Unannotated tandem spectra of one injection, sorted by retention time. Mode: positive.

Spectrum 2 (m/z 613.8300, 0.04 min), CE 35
{"moz": [415.6946, 335.1013, 384.3849],
 "rel_int": [100, 35, 24]}

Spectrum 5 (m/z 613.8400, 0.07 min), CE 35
{"moz": [279.0118, 350.8502, 166.3549],
 "rel_int": [100, 27, 23]}

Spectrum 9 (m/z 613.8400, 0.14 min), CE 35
{"moz": [570.2751, 403.1864],
 "rel_int": [100, 52]}

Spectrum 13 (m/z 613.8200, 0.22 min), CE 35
{"moz": [520.7508, 210.6525],
 "rel_int": [100, 28]}

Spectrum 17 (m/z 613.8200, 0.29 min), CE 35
{"moz": [181.1822],
 "rel_int": [100]}

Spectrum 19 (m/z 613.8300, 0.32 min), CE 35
{"moz": [496.0718],
 "rel_int": [100]}

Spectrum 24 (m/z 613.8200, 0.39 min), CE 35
{"moz": [177.1570, 410.3082],
 "rel_int": [100, 27]}

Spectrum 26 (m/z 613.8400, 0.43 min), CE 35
{"moz": [242.3872],
 "rel_int": [100]}

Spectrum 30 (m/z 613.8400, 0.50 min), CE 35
{"moz": [577.2144, 311.2883],
 "rel_int": [100, 95]}

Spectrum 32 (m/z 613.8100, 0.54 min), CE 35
{"moz": [430.6527, 509.1861],
 "rel_int": [100, 39]}

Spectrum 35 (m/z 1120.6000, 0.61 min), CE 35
{"moz": [444.8366, 355.8636],
 "rel_int": [100, 72]}

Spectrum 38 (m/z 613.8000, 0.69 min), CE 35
{"moz": [608.5648, 456.5043, 466.0715],
 "rel_int": [100, 85, 64]}

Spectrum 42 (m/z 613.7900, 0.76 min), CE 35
{"moz": [468.1452, 530.1386],
 "rel_int": [100, 45]}

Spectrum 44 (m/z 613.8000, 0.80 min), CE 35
{"moz": [443.2585],
 "rel_int": [100]}

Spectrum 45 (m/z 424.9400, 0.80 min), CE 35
{"moz": [222.6839],
 "rel_int": [100]}

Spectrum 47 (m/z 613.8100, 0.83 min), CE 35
{"moz": [304.7595, 239.7764],
 "rel_int": [100, 43]}

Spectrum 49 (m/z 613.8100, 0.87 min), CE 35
{"moz": [522.2175, 401.3428],
 "rel_int": [100, 91]}

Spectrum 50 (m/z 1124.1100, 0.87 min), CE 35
{"moz": [572.4529],
 "rel_int": [100]}

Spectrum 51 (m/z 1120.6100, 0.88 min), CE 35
{"moz": [480.4779],
 "rel_int": [100]}

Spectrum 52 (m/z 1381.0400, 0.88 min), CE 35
{"moz": [724.7558, 1041.8433],
 "rel_int": [100, 59]}

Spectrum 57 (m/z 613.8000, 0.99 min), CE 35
{"moz": [501.5366, 162.8348],
 "rel_int": [100, 78]}

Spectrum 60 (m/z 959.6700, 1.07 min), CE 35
{"moz": [339.7338, 321.7595],
 "rel_int": [100, 70]}

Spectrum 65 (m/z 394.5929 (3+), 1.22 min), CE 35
{"moz": [365.0642, 1046.8347, 979.5510, 933.1320],
 "rel_int": [100, 98, 32, 29]}

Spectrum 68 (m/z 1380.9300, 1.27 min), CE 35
{"moz": [601.7947],
 "rel_int": [100]}

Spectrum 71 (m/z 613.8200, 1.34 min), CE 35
{"moz": [202.7724],
 "rel_int": [100]}

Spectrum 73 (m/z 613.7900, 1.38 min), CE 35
{"moz": [527.8074, 469.1002],
 "rel_int": [100, 56]}

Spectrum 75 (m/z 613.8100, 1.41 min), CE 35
{"moz": [276.7145, 285.7885, 482.2538],
 "rel_int": [100, 52, 34]}

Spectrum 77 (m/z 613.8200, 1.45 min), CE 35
{"moz": [536.4066, 531.1901, 568.5171],
 "rel_int": [100, 86, 65]}

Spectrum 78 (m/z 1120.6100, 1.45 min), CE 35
{"moz": [795.8680, 1039.1903],
 "rel_int": [100, 56]}

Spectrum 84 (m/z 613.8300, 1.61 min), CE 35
{"moz": [407.6509],
 "rel_int": [100]}

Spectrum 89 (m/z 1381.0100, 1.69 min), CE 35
{"moz": [727.4235, 1037.1963, 568.1107, 1199.1576],
 "rel_int": [100, 49, 37, 20]}

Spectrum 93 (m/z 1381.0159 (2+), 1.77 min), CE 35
{"moz": [1925.3671, 1951.9460, 1992.8925, 1992.0358, 1860.1959, 1918.4655, 1975.2621, 1985.2172, 1954.5153, 1886.8580, 1781.0046, 1892.8367, 1978.3816, 1996.8085, 1848.8285, 1976.0328, 1877.7587, 1967.0756, 1933.9426, 1886.2015, 1910.4045, 1959.7794],
 "rel_int": [100, 59, 43, 23, 16, 16, 14, 14, 13, 13, 12, 11, 11, 9, 9, 6, 6, 6, 5, 5, 5, 4]}

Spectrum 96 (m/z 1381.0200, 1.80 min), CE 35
{"moz": [876.4536, 636.3079, 1088.2708],
 "rel_int": [100, 81, 42]}

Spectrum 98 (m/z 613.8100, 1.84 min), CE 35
{"moz": [437.6575],
 "rel_int": [100]}

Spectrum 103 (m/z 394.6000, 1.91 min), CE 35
{"moz": [241.7366],
 "rel_int": [100]}

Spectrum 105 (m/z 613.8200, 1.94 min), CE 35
{"moz": [436.9887],
 "rel_int": [100]}

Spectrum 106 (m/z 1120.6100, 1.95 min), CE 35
{"moz": [390.9366],
 "rel_int": [100]}

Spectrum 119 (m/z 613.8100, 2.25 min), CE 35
{"moz": [576.0587, 271.0757],
 "rel_int": [100, 9]}

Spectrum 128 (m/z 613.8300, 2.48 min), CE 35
{"moz": [202.7133],
 "rel_int": [100]}

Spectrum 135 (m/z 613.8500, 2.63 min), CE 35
{"moz": [488.9092],
 "rel_int": [100]}

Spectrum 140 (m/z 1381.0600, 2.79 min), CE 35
{"moz": [1151.3319],
 "rel_int": [100]}

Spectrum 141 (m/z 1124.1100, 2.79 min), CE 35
{"moz": [457.9487],
 "rel_int": [100]}

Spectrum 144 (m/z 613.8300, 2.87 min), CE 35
{"moz": [562.0191, 324.3033],
 "rel_int": [100, 81]}

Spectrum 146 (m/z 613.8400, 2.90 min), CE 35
{"moz": [512.1402, 493.9259, 420.2394, 369.1937],
 "rel_int": [100, 67, 39, 27]}

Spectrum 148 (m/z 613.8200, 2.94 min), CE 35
{"moz": [422.0345],
 "rel_int": [100]}

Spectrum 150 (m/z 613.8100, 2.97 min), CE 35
{"moz": [437.1996, 401.7275, 162.5253],
 "rel_int": [100, 98, 88]}

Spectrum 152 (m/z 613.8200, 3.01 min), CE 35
{"moz": [429.4448],
 "rel_int": [100]}

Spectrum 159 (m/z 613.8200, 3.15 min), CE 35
{"moz": [385.1087],
 "rel_int": [100]}

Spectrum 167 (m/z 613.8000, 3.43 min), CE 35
{"moz": [245.5735],
 "rel_int": [100]}

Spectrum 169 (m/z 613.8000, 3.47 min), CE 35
{"moz": [170.8127],
 "rel_int": [100]}

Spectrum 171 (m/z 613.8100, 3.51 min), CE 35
{"moz": [193.8355],
 "rel_int": [100]}

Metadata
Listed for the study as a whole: food metagenome, blank sample
Instrument: LTQ-FT (Thermo Fisher Scientific)
This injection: food: Natto; organism: food metagenome
Dataset: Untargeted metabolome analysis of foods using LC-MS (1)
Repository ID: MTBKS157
